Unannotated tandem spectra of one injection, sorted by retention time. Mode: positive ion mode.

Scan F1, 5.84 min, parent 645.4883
- >60%: 642.4221 / 645.4901
- 25-60%: 642.9265 / 643.4368
- 5-25%: 99.0761 / 108.0806 / 115.0712 / 117.0868 / 137.1036 / 166.1275 / 175.1318 / 337.1019 / 643.9265
- <5%: 79.0609 / 87.0380 / 233.1716 / 641.8787 / 643.5817

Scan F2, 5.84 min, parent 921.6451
- >60%: 921.6472
- 5-25%: 917.6995 / 919.6037 / 920.1028
- <5%: 175.1343 / 191.1249 / 217.1807 / 381.7870 / 470.2251 / 477.3501 / 491.3634 / 579.3790 / 790.0014 / 878.4409 / 917.6459 / 918.6098 / 918.6763 / 919.6675

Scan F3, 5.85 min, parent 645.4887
- >60%: 642.4246 / 645.4912
- 25-60%: 117.0866 / 642.9249 / 643.4734
- 5-25%: 87.0378 / 108.0815 / 115.0700 / 133.0820 / 137.1030 / 159.1338 / 166.1268 / 175.1310 / 204.1520 / 233.1729 / 337.1064 / 643.4285 / 643.9285

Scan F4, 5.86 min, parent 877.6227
- >60%: 877.6215
- 5-25%: 873.6451 / 874.6154
- <5%: 159.1344 / 175.1300 / 177.1091 / 185.1164 / 217.1837 / 313.7122 / 348.1835 / 439.3564 / 441.3571 / 791.0070 / 820.8305 / 873.5689 / 874.6823 / 875.5847 / 876.0771

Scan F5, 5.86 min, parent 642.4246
- >60%: 642.4260
- 25-60%: 108.0821 / 117.0870 / 175.1290
- 5-25%: 83.0779 / 115.0708 / 133.0857 / 137.1012 / 177.1120 / 204.1577 / 291.2116 / 325.2023 / 337.0993 / 639.4011 / 639.4687 / 639.6512 / 640.4170 / 640.4565

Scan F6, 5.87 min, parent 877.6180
- >60%: 877.6223
- 25-60%: 439.3555
- 5-25%: 440.3588 / 875.5867
- <5%: 101.0899 / 159.1356 / 219.1207 / 309.2717 / 441.3678 / 497.3455 / 561.4083 / 575.3766 / 791.5871 / 873.5891 / 873.6609 / 874.5491 / 874.6273 / 876.0832

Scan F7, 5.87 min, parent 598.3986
- >60%: 598.3974
- 5-25%: 596.4215 / 596.5123
- <5%: 109.0948 / 133.0834 / 163.0728 / 171.1413 / 175.1073 / 180.9185 / 291.2205 / 309.2763 / 338.1094 / 411.3548 / 579.4792 / 595.3942 / 595.4706 / 595.5231 / 595.9108

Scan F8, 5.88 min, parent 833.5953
- >60%: 833.5957
- 5-25%: 831.5517 / 831.6030
- <5%: 117.0898 / 133.0795 / 159.1341 / 175.1293 / 467.3058 / 508.3583 / 525.3557 / 790.4897 / 829.5307 / 829.5959 / 829.6548 / 829.8570 / 830.6016 / 830.8521 / 831.5062

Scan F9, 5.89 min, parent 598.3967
- >60%: 598.3976
- 5-25%: 211.1295 / 237.0689 / 255.1064 / 312.3083 / 400.1635 / 409.3509 / 453.3318 / 515.4002 / 576.6705 / 580.4914 / 594.6064 / 595.4927 / 595.6097 / 596.4118 / 596.4637 / 596.5457 / 596.8870

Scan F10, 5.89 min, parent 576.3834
- >60%: 576.3854
- 5-25%: 83.0810 / 263.2316 / 299.2545 / 337.1084 / 417.2498 / 562.4830 / 573.4036 / 573.9099 / 574.3915 / 574.4221
- <5%: 103.0716 / 171.1326 / 175.1322 / 177.1132 / 251.2321 / 365.1204 / 565.3917

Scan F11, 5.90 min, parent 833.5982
- >60%: 833.5950
- <5%: 117.0874 / 159.1359 / 178.1268 / 217.1773 / 237.1499 / 337.1013 / 356.2506 / 402.9502 / 438.7923 / 496.8371 / 525.3480 / 669.4306 / 829.1788 / 829.6006 / 829.6473 / 830.6016 / 831.5638

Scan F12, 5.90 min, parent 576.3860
- >60%: 576.3862
- 25-60%: 295.2242 / 337.1046
- 5-25%: 117.0854 / 144.0718 / 151.1092 / 171.1393 / 172.1460 / 265.2505 / 277.2158 / 299.2558 / 319.2243 / 365.1329 / 403.3453 / 411.2063 / 573.2884 / 573.4045 / 574.3993

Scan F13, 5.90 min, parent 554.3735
- >60%: 551.6334 / 554.3728
- 5-25%: 133.0826 / 144.0710 / 195.1313 / 219.1565 / 259.2082 / 277.2143 / 278.2289 / 295.2219 / 320.2034 / 337.1088 / 546.8159 / 550.6331 / 551.3367 / 551.5740 / 552.3719 / 552.6389

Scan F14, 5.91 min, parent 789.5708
- >60%: 789.5713
- 5-25%: 787.5603
- <5%: 99.0435 / 195.8087 / 281.2521 / 293.2121 / 337.1031 / 402.9660 / 427.7849 / 477.3554 / 478.3635 / 745.9719 / 784.8261 / 785.5089 / 785.5631 / 785.6103 / 786.5638 / 786.6202

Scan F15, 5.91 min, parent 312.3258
- >60%: 312.3263
- 5-25%: 149.0584
- <5%: 127.0724 / 130.9931 / 133.9899 / 152.9820 / 164.0793 / 165.1615 / 175.1464 / 179.0678 / 189.1044 / 225.1623 / 235.1717 / 237.1638 / 293.2204 / 295.1839 / 308.8515 / 310.1688

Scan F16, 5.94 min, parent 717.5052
- >60%: 117.0879 / 175.1324 / 186.1205 / 215.1434 / 244.1669 / 713.7003 / 715.5281
- 25-60%: 89.0528 / 99.0754 / 101.0921 / 157.1191 / 233.1731 / 331.2233 / 389.2552 / 448.2903 / 505.3308 / 563.3734 / 717.5071

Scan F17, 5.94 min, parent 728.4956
- >60%: 728.4989
- 5-25%: 159.1375 / 337.1157 / 724.4623 / 724.7031 / 724.9539 / 725.5082
- <5%: 89.0588 / 99.0746 / 101.0939 / 117.0878 / 133.0819 / 175.1311 / 273.1920 / 338.1106 / 725.2052 / 725.8359 / 726.5426

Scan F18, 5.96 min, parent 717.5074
- >60%: 117.0869 / 175.1299 / 186.1212 / 215.1427 / 713.6995 / 715.5342
- 25-60%: 101.0914 / 115.0711 / 133.0808 / 157.1130 / 159.1352 / 233.1760 / 244.1618 / 273.1915 / 291.2162 / 447.2966 / 713.4395 / 713.9549

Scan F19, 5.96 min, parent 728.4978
- >60%: 728.4968
- 5-25%: 101.0908 / 117.0880 / 175.1286 / 186.1214 / 215.1449 / 360.2487 / 724.4628 / 724.7122 / 724.9722 / 725.4905 / 725.5266 / 726.5425
- <5%: 137.1055 / 244.1639 / 337.1046 / 725.2128 / 725.5797

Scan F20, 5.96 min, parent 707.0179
- >60%: 365.1366
- 25-60%: 117.0870 / 703.5311 / 704.5390
- 5-25%: 81.0260 / 89.0564 / 101.0899 / 108.0830 / 137.1026 / 157.1181 / 159.1332 / 175.1304 / 204.1528 / 217.1777 / 233.1751 / 262.1958 / 291.2135 / 366.1376

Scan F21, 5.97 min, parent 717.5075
- >60%: 215.1447 / 713.7023 / 715.5327
- 25-60%: 81.0248 / 101.0904 / 117.0881 / 157.1003 / 175.1311 / 186.1219 / 214.1326 / 244.1625 / 273.1854 / 713.4550 / 713.9628 / 714.4765
- 5-25%: 115.0721 / 159.1337 / 679.4589

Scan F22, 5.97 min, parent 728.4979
- >60%: 728.4943
- 5-25%: 99.0750 / 117.0859 / 137.1038 / 159.1361 / 175.1320 / 186.1230 / 233.1732 / 244.1638 / 273.1870 / 563.3760 / 724.4540 / 724.7101 / 724.9621 / 725.1960 / 725.5469 / 726.1319 / 726.5519

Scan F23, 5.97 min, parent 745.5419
- >60%: 745.5407
- 5-25%: 117.0866 / 217.1794 / 743.5226 / 744.0051
- <5%: 81.0263 / 159.1389 / 429.3641 / 496.3212 / 670.4630 / 691.6312 / 702.1908 / 710.2433 / 721.5505 / 742.4556 / 742.5872 / 743.2113 / 743.5964

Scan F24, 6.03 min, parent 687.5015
- >60%: 687.4963
- 5-25%: 101.0904 / 103.0724 / 117.0868 / 144.0737 / 159.1327 / 166.0855 / 175.1304 / 281.9061 / 371.1025 / 681.5366 / 684.0313 / 684.4478 / 684.5039 / 684.5712 / 685.4747 / 685.5227 / 685.5713

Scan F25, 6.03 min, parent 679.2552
- >60%: 365.1357
- 25-60%: 337.1048 / 366.1399
- 5-25%: 338.1071 / 367.1458 / 677.4572
- <5%: 115.0730 / 117.0863 / 159.1358 / 171.1395 / 175.1246 / 207.1486 / 339.1092 / 438.7900 / 675.6177

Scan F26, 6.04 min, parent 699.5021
- >60%: 397.2226 / 415.2311 / 511.4040 / 681.4874 / 697.5551
- 25-60%: 87.0733 / 101.0909 / 103.0696 / 159.1337 / 177.1072 / 207.1499 / 217.1807 / 227.1272 / 233.1775 / 443.3215 / 696.5424 / 697.4634 / 699.5090

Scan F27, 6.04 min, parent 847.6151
- >60%: 847.6128
- 5-25%: 217.1745 / 337.1067 / 533.3779 / 843.6345 / 844.6303 / 845.6298
- <5%: 101.0915 / 117.0889 / 171.1381 / 175.0917 / 175.1302 / 210.1185 / 367.2245 / 385.1814 / 534.3863 / 677.4694 / 843.5226

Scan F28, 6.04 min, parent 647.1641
- >60%: 337.1046 / 645.4915
- 5-25%: 115.0715 / 117.0875 / 159.1337 / 175.1330 / 177.1153 / 233.1743 / 338.1071 / 643.4717 / 644.4828 / 647.1599
- <5%: 99.0775 / 166.1200 / 176.1352 / 204.1559 / 207.1490 / 217.1755

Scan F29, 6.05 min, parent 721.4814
- >60%: 718.4684 / 718.8008 / 721.4894
- 25-60%: 117.0879 / 137.1031 / 175.1336 / 233.1750 / 718.1396 / 719.1335 / 719.4700
- 5-25%: 108.0825 / 115.0707 / 133.0897 / 157.1195 / 159.1364 / 171.1410 / 717.5488 / 719.1956

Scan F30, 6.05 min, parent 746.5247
- >60%: 744.8422
- 25-60%: 101.0937 / 117.0863 / 175.1328 / 186.1222 / 273.1841 / 505.3328 / 744.5142
- 5-25%: 159.1385 / 207.1458 / 215.1419 / 217.1778 / 233.1725 / 244.1670 / 389.2547 / 447.2941 / 743.5531 / 743.8633

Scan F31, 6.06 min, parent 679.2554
- >60%: 365.1358
- 25-60%: 337.1031
- 5-25%: 338.1049 / 366.1388 / 677.4665
- <5%: 101.0944 / 137.1052 / 159.1337 / 171.1370 / 365.0819 / 367.1456 / 487.3269 / 635.9029

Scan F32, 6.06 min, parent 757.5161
- >60%: 757.5202
- 25-60%: 755.5806
- 5-25%: 101.0900 / 117.0865 / 175.1287 / 217.1802 / 233.1702 / 755.0450
- <5%: 115.0715 / 133.0807 / 159.1441 / 161.1140 / 254.1993 / 291.2168 / 736.4992 / 753.5673 / 754.5448 / 755.7351

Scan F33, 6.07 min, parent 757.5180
- >60%: 757.5181
- 5-25%: 101.0921 / 117.0863 / 159.1337 / 175.1310 / 217.1805 / 233.1726 / 755.5916
- <5%: 99.0760 / 133.0844 / 175.0965 / 177.1116 / 178.1265 / 207.1444 / 215.1437 / 445.2349 / 754.5532 / 755.0436

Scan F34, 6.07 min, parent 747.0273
- >60%: 186.1225 / 744.8432 / 745.1791
- 25-60%: 101.0922 / 117.0849 / 244.1642
- 5-25%: 81.0258 / 89.0555 / 133.0833 / 159.1356 / 175.1318 / 177.1123 / 217.1755 / 233.1745 / 447.2841 / 505.3349 / 621.4149 / 679.4592

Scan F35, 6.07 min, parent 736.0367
- >60%: 137.1022 / 175.1303 / 233.1720
- 25-60%: 108.0819 / 115.0730 / 117.0885 / 133.0831 / 159.1347 / 204.1522 / 217.1791 / 263.2006 / 291.2144 / 349.2654
- 5-25%: 87.0409 / 166.1290 / 207.1462 / 233.1975 / 733.5208

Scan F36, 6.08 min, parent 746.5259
- >60%: 744.8420
- 25-60%: 101.0915 / 117.0862 / 157.1003 / 159.1334 / 175.1296 / 186.1234 / 215.1414 / 244.1649 / 273.1864 / 743.5349
- 5-25%: 99.0754 / 331.2247 / 389.2502 / 447.2998 / 505.3345 / 679.4727 / 737.5091

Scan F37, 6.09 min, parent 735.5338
- >60%: 117.0871 / 175.1310
- 25-60%: 99.0780 / 101.0917 / 108.0813 / 115.0733 / 159.1377 / 233.1716 / 262.1940
- 5-25%: 89.0554 / 133.0824 / 137.1036 / 157.1172 / 217.1813 / 291.2183 / 425.3131 / 447.2933 / 523.3776

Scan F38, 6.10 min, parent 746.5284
- >60%: 744.8481
- 25-60%: 115.0713 / 117.0868 / 175.1303 / 186.1224 / 244.1665 / 447.2917 / 645.4513
- 5-25%: 101.0916 / 159.1348 / 215.1427 / 233.1791 / 302.2074 / 389.2479 / 429.2852 / 505.3414 / 737.5054 / 743.4995

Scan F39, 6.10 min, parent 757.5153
- >60%: 757.5163
- 5-25%: 101.0916 / 117.0878 / 159.1377 / 175.1310 / 291.2128 / 337.1071 / 445.2387 / 753.5367 / 755.0100 / 755.5952
- <5%: 133.0841 / 200.1702 / 207.1462 / 233.1777 / 621.4259 / 737.5042 / 754.5173

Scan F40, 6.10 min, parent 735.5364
- >60%: 108.0816 / 117.0870 / 175.1310 / 233.1743
- 25-60%: 101.0907 / 159.1335 / 204.1526 / 262.1942 / 273.1824 / 291.2167
- 5-25%: 157.1197 / 234.1782 / 275.2207 / 283.2600 / 496.3339 / 496.8295 / 732.5377 / 733.4761

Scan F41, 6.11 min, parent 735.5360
- >60%: 117.0867
- 25-60%: 101.0920 / 166.1256 / 175.1304 / 233.1753
- 5-25%: 81.0255 / 99.0745 / 108.0835 / 157.1212 / 204.1564 / 262.1938 / 291.2200 / 349.2621 / 380.2468 / 525.3508 / 525.8429 / 732.5843 / 733.5676

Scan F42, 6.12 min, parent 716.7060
- >60%: 716.7068
- 25-60%: 159.1359 / 175.1312 / 217.1796 / 262.2520 / 516.4734 / 672.0168 / 696.5456 / 713.4996
- 5-25%: 81.0258 / 101.0904 / 103.0724 / 117.0851 / 534.4882 / 672.5229 / 681.5308 / 713.5379 / 713.9897

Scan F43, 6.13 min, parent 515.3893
- >60%: 515.3914
- 25-60%: 466.3387 / 512.3970 / 513.4029
- 5-25%: 81.0333 / 113.0871 / 229.1413 / 318.8542 / 430.3737 / 458.3292 / 459.3008 / 459.9495 / 460.3058 / 467.3511 / 468.8372 / 478.3505 / 505.3683 / 512.3444

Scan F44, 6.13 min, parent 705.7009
- >60%: 365.1364
- 25-60%: 705.6949
- 5-25%: 89.0539 / 101.0934 / 103.0730 / 117.0888 / 159.1364 / 175.1308 / 204.1521 / 215.1555 / 217.1798 / 233.1688 / 366.1336 / 676.4044 / 702.5219 / 703.5214
- <5%: 87.0390 / 160.1418

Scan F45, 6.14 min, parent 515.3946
- >60%: 515.3979
- 5-25%: 173.0757 / 174.0803 / 279.2089 / 353.2071 / 371.8719 / 383.7975 / 403.2062 / 429.3801 / 459.3145 / 464.4631 / 466.3355 / 471.7884 / 512.3925 / 512.4870 / 513.3198 / 513.3634 / 513.4074

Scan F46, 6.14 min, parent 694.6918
- >60%: 694.6948
- 25-60%: 101.0933 / 159.1355 / 160.1371 / 171.1366 / 691.4691
- 5-25%: 87.0778 / 89.0528 / 99.0743 / 117.0748 / 117.0918 / 206.1478 / 207.1416 / 382.1986 / 466.3050 / 515.3871 / 691.9555 / 692.4896

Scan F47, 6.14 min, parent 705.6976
- >60%: 365.1369
- 25-60%: 705.6985
- 5-25%: 117.0892 / 159.1421 / 177.1098 / 217.1861 / 232.1278 / 265.1934 / 337.1072 / 366.1405 / 367.1496 / 676.4587 / 701.5239 / 702.4507 / 702.5215 / 703.5241
- <5%: 89.0562 / 236.1664

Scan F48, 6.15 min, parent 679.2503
- >60%: 365.1357
- 25-60%: 337.1069 / 366.1377
- 5-25%: 117.0875 / 338.1099 / 367.1458 / 677.4360 / 677.4922
- <5%: 81.0263 / 99.0773 / 101.0922 / 133.0800 / 159.1333 / 175.1332 / 215.1420 / 233.1767 / 537.4330 / 603.4415

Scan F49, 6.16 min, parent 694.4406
- >60%: 694.4451
- 25-60%: 101.0916 / 117.0878 / 133.0847 / 159.1348 / 171.1380 / 217.1798 / 236.1641 / 691.4996
- 5-25%: 153.0897 / 175.1279 / 188.1004 / 207.1455 / 266.2137 / 417.7417 / 463.3250 / 691.4522 / 692.4802

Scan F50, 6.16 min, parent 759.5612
- >60%: 759.5599
- 25-60%: 758.0189
- 5-25%: 101.0910 / 108.0787 / 115.0702 / 117.0871 / 157.1216 / 175.1309 / 233.1753 / 291.2119 / 337.1027 / 338.1007 / 445.2362 / 755.5983 / 756.5090 / 756.5984 / 757.5192 / 757.5563

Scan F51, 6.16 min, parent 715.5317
- >60%: 715.5306
- 25-60%: 712.5737
- 5-25%: 101.0925 / 117.0874 / 175.1287 / 177.1069 / 217.1782 / 337.0956 / 423.3606 / 474.3777 / 513.3760 / 550.4792 / 711.5743 / 713.0496 / 713.2383 / 713.4843 / 713.5220 / 713.5752

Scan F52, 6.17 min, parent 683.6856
- >60%: 366.1358 / 683.6867
- 25-60%: 117.0873 / 337.1049 / 338.1068 / 365.1378 / 367.1399 / 603.4435
- 5-25%: 81.0268 / 101.0913 / 115.0734 / 133.0826 / 159.1344 / 178.1243 / 217.1788 / 233.1757 / 681.4711 / 681.5411

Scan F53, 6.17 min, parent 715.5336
- >60%: 715.5348
- 5-25%: 81.0252 / 101.0924 / 103.0684 / 117.0857 / 159.1372 / 175.1269 / 233.1789 / 251.8082 / 661.7459 / 676.6669 / 712.5723 / 712.6846 / 713.0458 / 713.4434 / 713.5748
- <5%: 668.6491 / 670.8967

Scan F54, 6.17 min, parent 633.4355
- >60%: 633.4337
- 5-25%: 117.0886 / 159.1384 / 175.1333 / 177.1078 / 210.1083 / 272.1077 / 275.2255 / 277.2168 / 315.2374 / 368.1404 / 374.9184 / 493.4038 / 613.3956 / 630.7765 / 631.2910 / 631.4108 / 631.4559

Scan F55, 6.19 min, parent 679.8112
- >60%: 365.1364
- 25-60%: 337.1049 / 366.1378
- 5-25%: 101.0922 / 117.0883 / 338.1065 / 677.4268 / 677.4831
- <5%: 159.1379 / 217.1776 / 233.1794 / 339.1157 / 367.1384 / 389.2512 / 495.3227 / 537.4356 / 603.4375 / 677.8240

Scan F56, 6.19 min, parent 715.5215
- >60%: 159.1356 / 175.1310 / 712.5912
- 25-60%: 103.0714 / 117.0875 / 637.3813 / 672.6849 / 711.5572 / 711.6002 / 713.5002 / 713.5429 / 713.9643
- 5-25%: 178.1207 / 227.1310 / 431.2889 / 698.9854 / 712.4960 / 712.6783

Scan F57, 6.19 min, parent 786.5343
- >60%: 783.8693 / 786.5418
- 25-60%: 783.5394 / 783.5970 / 784.2019 / 784.5469
- 5-25%: 117.0892 / 207.1458 / 210.1127 / 337.1064 / 365.1357 / 366.1382 / 617.3353 / 689.4602 / 782.4999 / 782.6229 / 784.5980 / 784.8914

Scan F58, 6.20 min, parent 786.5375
- >60%: 786.5388
- 25-60%: 783.8706
- 5-25%: 159.1368 / 171.1390 / 233.1746 / 365.1421 / 783.5433 / 783.5885 / 783.6502 / 784.2010 / 784.5495
- <5%: 117.0890 / 133.0825 / 175.1275 / 236.1751 / 273.1849 / 751.6027 / 782.6166

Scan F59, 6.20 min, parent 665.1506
- >60%: 661.9229
- 25-60%: 99.0750 / 117.0875 / 133.0847 / 159.1360 / 175.1301 / 207.1434 / 233.1725 / 661.3516 / 661.3932 / 661.4356 / 661.6708 / 662.1730 / 662.3542 / 662.4484 / 663.4689
- 5-25%: 108.0808 / 663.3641

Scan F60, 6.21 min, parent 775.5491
- >60%: 117.0878 / 175.1310 / 186.1220 / 215.1447 / 244.1621 / 273.1842
- 25-60%: 99.0778 / 101.0905 / 115.0727 / 159.1351 / 233.1739 / 291.2157 / 302.2092 / 389.2566 / 496.3267 / 563.3777 / 773.5768 / 773.9896

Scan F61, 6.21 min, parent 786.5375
- >60%: 786.5388
- 5-25%: 101.0911 / 159.1355 / 175.1255 / 207.1480 / 233.1698 / 782.5921 / 783.5349 / 783.5958 / 783.8690 / 784.0546 / 784.2054 / 784.5331 / 784.5820 / 784.8577
- <5%: 195.1467 / 365.1334 / 366.1447

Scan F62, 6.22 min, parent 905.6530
- >60%: 905.6520
- 25-60%: 901.6923
- 5-25%: 902.6973
- <5%: 157.0971 / 211.1306 / 268.2927 / 315.2931 / 337.1056 / 507.0103 / 587.7754 / 736.4874 / 738.1547 / 786.2443 / 819.2571 / 877.2867 / 901.5983 / 903.6332 / 903.7009

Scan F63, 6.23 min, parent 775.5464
- >60%: 81.0261 / 101.0902 / 117.0880 / 159.1343 / 175.1328 / 215.1411 / 233.1742 / 244.1671 / 291.2153 / 505.3394 / 737.5023 / 773.5854
- 25-60%: 99.0760 / 186.1251 / 217.1799 / 273.1838 / 447.2834 / 621.4200

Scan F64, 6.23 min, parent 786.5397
- >60%: 786.5373
- 5-25%: 365.1398 / 782.6139 / 783.5252 / 783.5955 / 783.8785 / 784.2079 / 784.5582 / 784.6039
- <5%: 159.1299 / 196.1580 / 217.1754 / 366.1460 / 679.4556 / 742.4744 / 753.2221 / 784.0582 / 784.8962

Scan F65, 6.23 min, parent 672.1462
- >60%: 117.0877 / 175.1326
- 25-60%: 99.0774 / 115.0702 / 157.1181 / 159.1364 / 166.1273 / 195.1489 / 196.1405 / 233.1705 / 293.2074 / 389.2436 / 423.3630 / 669.4504 / 669.5383
- 5-25%: 89.0559 / 133.0851 / 137.0988

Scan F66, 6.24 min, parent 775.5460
- >60%: 117.0875 / 159.1368 / 175.1313 / 186.1225 / 215.1436 / 273.1878
- 25-60%: 99.0765 / 217.1786 / 233.1791 / 244.1651 / 302.2097 / 331.2330 / 447.3024 / 563.3831 / 621.4186 / 771.5136 / 772.0203 / 773.5707

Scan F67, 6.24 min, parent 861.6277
- >60%: 861.6291
- 5-25%: 117.0867 / 857.6752 / 858.6651 / 859.8893
- <5%: 108.0804 / 159.1273 / 171.1361 / 207.1434 / 217.1808 / 233.1778 / 517.3842 / 613.6541 / 779.5436 / 827.7688 / 859.5509 / 859.5867 / 859.6661

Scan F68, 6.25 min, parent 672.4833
- >60%: 108.0829 / 117.0876 / 175.1323 / 669.5309
- 25-60%: 101.0891 / 137.1031 / 166.1240 / 186.1176 / 195.1477 / 196.1359 / 207.1484 / 224.1697 / 233.1740 / 244.1632 / 298.8726 / 447.2960 / 505.3391 / 621.4246

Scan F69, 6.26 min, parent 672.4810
- >60%: 117.0869 / 137.1033 / 215.1460 / 233.1756 / 291.2165
- 25-60%: 103.0724 / 115.0729 / 159.1338 / 166.1217 / 175.1335 / 186.1248 / 224.1652 / 253.8439 / 367.2684 / 427.3042 / 505.3349 / 563.3705 / 669.5312

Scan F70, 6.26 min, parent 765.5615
- >60%: 117.0873 / 175.1320 / 233.1737
- 25-60%: 108.0822 / 137.1035 / 291.2166 / 763.9793
- 5-25%: 101.0919 / 115.0715 / 133.0833 / 157.1215 / 159.1334 / 166.1268 / 195.1492 / 262.1923 / 337.1059 / 349.2571 / 425.3068

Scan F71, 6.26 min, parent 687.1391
- >60%: 603.4446 / 687.1356
- 25-60%: 604.4420 / 685.4914
- 5-25%: 133.0810 / 159.1362 / 175.1351 / 177.1106 / 186.1252 / 217.1788 / 219.1588 / 233.1092 / 353.9094 / 605.4550 / 619.4054 / 683.5477 / 684.4659 / 684.9719

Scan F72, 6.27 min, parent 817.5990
- >60%: 817.6013
- 25-60%: 815.8635
- 5-25%: 99.0753 / 117.0888 / 159.1362 / 175.1310 / 735.5204 / 736.5189 / 815.5261
- <5%: 137.1031 / 166.1281 / 233.1676 / 291.2198 / 337.1031 / 813.6479 / 814.6522 / 815.6060 / 815.6385

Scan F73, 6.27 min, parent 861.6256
- >60%: 861.6278
- 5-25%: 117.0855 / 779.5534 / 857.6642 / 858.6163 / 858.6663 / 859.6756
- <5%: 108.0849 / 115.0722 / 159.1351 / 175.1295 / 233.1777 / 349.2535 / 780.0474 / 780.4902 / 780.5516 / 859.2112 / 859.5731

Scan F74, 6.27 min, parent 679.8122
- >60%: 365.1369
- 25-60%: 337.1050
- 5-25%: 247.8267 / 338.1090 / 366.1399 / 603.4435
- <5%: 115.0723 / 133.0810 / 175.1314 / 186.1236 / 206.1365 / 367.1415 / 380.2480 / 409.7645 / 467.3099 / 676.4453 / 677.4312 / 677.8279

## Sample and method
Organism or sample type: Homo sapiens
MS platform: maXis
Sample: clinical group: healthy; material: skin
Dataset: DrugMetabolism
